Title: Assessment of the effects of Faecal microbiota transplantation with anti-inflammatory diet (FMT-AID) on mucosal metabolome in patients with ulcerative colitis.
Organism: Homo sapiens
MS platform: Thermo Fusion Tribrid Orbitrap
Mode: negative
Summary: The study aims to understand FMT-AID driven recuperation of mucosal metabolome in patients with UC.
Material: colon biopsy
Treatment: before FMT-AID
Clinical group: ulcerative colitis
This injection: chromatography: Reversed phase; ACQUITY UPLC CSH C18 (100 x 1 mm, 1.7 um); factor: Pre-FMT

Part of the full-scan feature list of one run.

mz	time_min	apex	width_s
267.096	4.90	1.8e4	7
147.066	4.90	1.7e4	12
530.273	4.90	1.3e4	9
300.157	4.90	8.8e3	9
113.061	4.90	8.2e3	39
357.076	4.93	9.5e4	12
281.099	4.93	7.9e4	7
318.029	4.93	7.9e4	7
277.120	4.93	6.0e4	9
254.080	4.93	5.7e4	9
88.040	4.93	3.6e4	11
348.062	4.93	3.2e4	9
318.110	4.93	3.2e4	9
354.078	4.93	3.0e4	9
303.081	4.93	2.3e4	7
221.103	4.93	1.9e4	9
416.049	4.93	1.8e4	7
317.021	4.93	1.8e4	9
385.173	4.93	1.4e4	12
146.082	4.93	1.0e4	7
489.572	4.93	8.6e3	36
91.013	4.96	4.2e4	12
194.046	4.96	2.7e4	9
195.053	4.96	2.3e4	7
219.078	4.96	1.7e4	18
352.104	4.96	1.6e4	7
279.099	4.96	1.6e4	7
416.179	4.96	1.3e4	7
432.189	4.96	1.2e4	7
473.237	4.96	1.2e4	18
233.947	4.96	1.2e4	107
261.088	4.96	1.1e4	11
176.952	4.96	9.1e3	14
418.097	4.96	8.2e3	36
201.077	4.96	8.0e3	11
244.130	4.99	7.6e4	16
185.046	4.99	5.3e4	9
274.033	4.99	5.1e4	7
146.025	4.99	4.0e4	7
141.056	4.99	3.3e4	9
342.167	4.99	2.1e4	12
97.066	4.99	2.0e4	7
211.084	4.99	1.9e4	21
179.038	4.99	1.9e4	9
275.089	4.99	1.7e4	7
366.131	4.99	1.6e4	7
457.586	4.99	1.5e4	34
142.929	4.99	8.0e3	46
172.958	4.99	7.1e3	16
332.147	5.02	4.7e4	11
123.020	5.02	4.6e4	9
562.119	5.02	3.1e4	9
392.146	5.02	2.0e4	7
184.061	5.02	1.9e4	18
301.152	5.02	1.5e4	11
154.975	5.02	1.5e4	23
221.010	5.02	1.1e4	30
171.947	5.02	9.5e3	28
312.118	5.02	9.4e3	11
138.980	5.02	8.8e3	34
221.082	5.02	8.1e3	69
237.908	5.02	7.1e3	21
240.903	5.02	6.9e3	16
310.116	5.05	2.8e4	7
91.001	5.05	2.7e4	9
314.172	5.05	2.7e4	11
371.194	5.05	2.4e4	9
196.985	5.05	2.3e4	84
249.088	5.05	2.1e4	7
336.120	5.05	1.9e4	7
222.985	5.05	1.6e4	140
430.231	5.05	1.5e4	12
238.997	5.05	1.2e4	48
151.023	5.05	9.8e3	107
226.966	5.05	9.4e3	28
322.887	5.05	8.4e3	30
159.894	5.05	7.3e3	66
727.400	5.08	8.3e4	11
386.205	5.08	2.6e4	12
376.067	5.08	2.4e4	59
314.136	5.08	1.7e4	11
424.220	5.08	9.0e3	9
163.941	5.08	8.1e3	27
259.934	5.08	7.7e3	16
165.019	5.08	7.3e3	20
437.849	5.08	6.5e3	11
218.982	5.10	2.4e4	297
315.168	5.10	1.9e4	23
212.998	5.10	1.3e4	50
284.162	5.10	1.2e4	7
274.141	5.10	1.2e4	11
162.934	5.10	1.1e4	30
157.901	5.10	9.9e3	48
243.947	5.10	9.5e3	32
258.146	5.10	7.0e3	9
148.939	5.10	6.9e3	12
248.078	5.10	6.6e3	23
253.120	5.13	6.1e4	9
322.141	5.13	1.5e4	21
417.236	5.13	1.2e4	9
